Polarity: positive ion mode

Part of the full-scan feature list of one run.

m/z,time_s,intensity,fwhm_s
128.956,157,3.1e1,16
186.958,157,2.1e1,5
114.970,157,1.1e1,5
115.966,157,1.0e1,4
171.991,158,5.1e0,2
145.935,158,1.3e1,8
155.035,159,3.3e1,2
110.023,159,5.1e0,7
143.121,159,4.1e0,4
261.049,159,2.3e1,4
111.025,159,1.4e1,5
117.104,159,4.5e0,3
433.196,161,1.4e1,4
128.955,161,2.6e1,8
100.507,161,4.1e0,3
202.953,162,8.1e0,4
114.974,162,8.1e0,6
154.967,162,6.1e0,2
173.133,164,2.0e1,3
201.131,164,1.4e1,3
282.173,164,5.8e0,5
251.076,164,2.0e1,3
137.973,164,3.0e0,4
112.019,166,6.1e0,4
140.073,166,3.0e0,3
153.955,166,3.0e0,5
158.087,167,1.4e1,7
242.153,167,1.2e1,4
156.971,167,6.1e0,4
155.002,168,7.3e0,5
166.085,168,7.1e0,5
185.131,168,5.1e0,4
116.980,168,5.5e0,5
112.962,169,9.7e0,6
112.017,169,7.1e0,8
143.959,169,6.1e0,3
102.091,171,5.2e0,5
157.139,171,9.1e0,4
113.058,171,4.7e0,6
169.985,173,6.8e0,5
235.151,174,3.7e1,3
159.963,174,7.1e0,5
142.981,174,5.8e0,3
310.060,174,3.0e0,4
128.956,175,3.4e1,39
186.964,175,2.2e1,4
111.024,175,1.6e1,11
344.191,175,1.3e1,4
135.108,176,2.7e1,3
182.973,176,1.0e1,3
446.261,176,3.0e0,3
149.022,176,3.0e0,4
114.976,177,1.0e1,5
126.959,178,4.1e0,3
141.960,178,3.0e1,6
171.998,179,5.1e0,4
130.970,179,4.1e1,29
139.970,179,4.1e0,4
111.986,180,1.3e1,5
139.009,180,3.0e0,4
141.965,180,3.5e1,7
186.965,180,2.5e1,4
140.950,180,3.0e0,4
165.065,180,3.0e0,4
117.937,181,7.1e0,3
289.131,181,6.1e0,5
202.959,181,6.1e0,4
131.968,181,3.0e0,4
112.025,182,7.1e0,5
193.934,182,5.1e0,3
111.525,182,4.1e0,2
303.899,182,3.0e0,4
300.101,183,4.1e0,6
503.108,183,4.4e0,4
154.973,183,4.1e0,7
163.045,183,3.0e0,4
158.004,184,1.9e1,8
112.960,184,7.1e0,6
177.060,184,3.0e0,4
206.054,185,1.7e1,3
102.009,185,6.1e0,5
186.958,185,2.0e1,5
434.160,185,1.8e1,5
218.113,186,6.1e0,3
112.019,186,1.4e1,4
100.510,187,6.1e0,4
229.162,187,3.9e1,7
111.023,187,2.0e1,6
166.068,187,3.0e0,3
391.292,188,3.0e0,4
130.969,189,3.7e1,8
145.935,189,1.1e1,9
114.976,189,9.0e0,6
130.065,190,9.1e0,2
115.967,190,7.1e0,6
158.007,190,1.7e1,4
141.964,191,3.7e1,11
518.287,191,5.1e0,2
230.954,191,3.0e0,4
146.064,192,3.2e1,4
